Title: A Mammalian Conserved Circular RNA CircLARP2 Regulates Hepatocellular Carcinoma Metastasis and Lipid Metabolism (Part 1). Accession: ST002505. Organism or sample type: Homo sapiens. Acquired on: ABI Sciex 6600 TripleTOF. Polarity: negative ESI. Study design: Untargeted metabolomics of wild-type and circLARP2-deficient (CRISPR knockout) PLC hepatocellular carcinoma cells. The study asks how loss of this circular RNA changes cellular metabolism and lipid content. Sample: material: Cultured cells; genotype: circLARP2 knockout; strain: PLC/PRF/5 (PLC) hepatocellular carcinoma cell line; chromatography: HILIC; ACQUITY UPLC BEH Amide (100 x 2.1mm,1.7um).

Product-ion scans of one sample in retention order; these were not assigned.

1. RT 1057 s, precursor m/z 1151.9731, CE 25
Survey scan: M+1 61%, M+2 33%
107.962 (45%) / 115.899 (39%) / 309.282 (51%)
331.678 (48%) / 485.305 (41%) / 566.710 (43%)
630.174 (43%) / 1091.951 (100%)

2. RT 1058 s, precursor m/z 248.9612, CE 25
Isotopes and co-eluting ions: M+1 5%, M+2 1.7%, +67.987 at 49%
112.985 (100%)

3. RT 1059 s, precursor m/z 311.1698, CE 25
146.961 (8%) / 174.956 (100%) / 242.945 (4%)
311.169 (74%)

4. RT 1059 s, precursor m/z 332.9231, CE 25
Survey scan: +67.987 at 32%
112.985 (100%) / 120.935 (8%) / 180.973 (10%)
215.004 (20%) / 265.149 (14%)

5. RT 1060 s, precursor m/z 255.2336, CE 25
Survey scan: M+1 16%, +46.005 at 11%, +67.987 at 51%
139.036 (3%) / 255.233 (100%)

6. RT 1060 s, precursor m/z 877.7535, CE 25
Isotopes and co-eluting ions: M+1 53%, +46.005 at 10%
233.276 (56%) / 301.962 (100%) / 347.842 (59%)
451.439 (54%) / 771.780 (59%)

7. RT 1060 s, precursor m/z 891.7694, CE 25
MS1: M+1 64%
79.628 (70%) / 103.554 (75%) / 117.035 (74%)
253.991 (100%) / 288.481 (83%) / 615.381 (71%)

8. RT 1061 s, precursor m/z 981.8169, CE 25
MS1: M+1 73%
91.391 (100%) / 154.475 (94%) / 194.265 (94%)
210.962 (96%) / 225.146 (99%)

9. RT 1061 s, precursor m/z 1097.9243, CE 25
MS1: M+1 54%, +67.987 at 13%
105.905 (41%) / 154.156 (39%) / 216.186 (42%)
279.938 (49%) / 283.265 (100%) / 322.309 (39%)
414.193 (40%) / 435.854 (40%) / 753.632 (72%)
1037.907 (87%)

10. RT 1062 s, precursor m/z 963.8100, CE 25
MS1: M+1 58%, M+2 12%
77.021 (73%) / 217.797 (100%) / 314.896 (77%)
404.323 (75%) / 439.493 (94%) / 595.988 (82%)

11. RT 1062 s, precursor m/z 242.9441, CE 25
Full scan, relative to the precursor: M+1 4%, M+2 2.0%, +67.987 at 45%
146.961 (25%) / 174.956 (100%)

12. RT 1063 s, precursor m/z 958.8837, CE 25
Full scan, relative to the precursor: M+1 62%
281.250 (87%) / 283.267 (100%) / 415.720 (33%)
509.814 (32%) / 532.709 (30%) / 938.610 (34%)
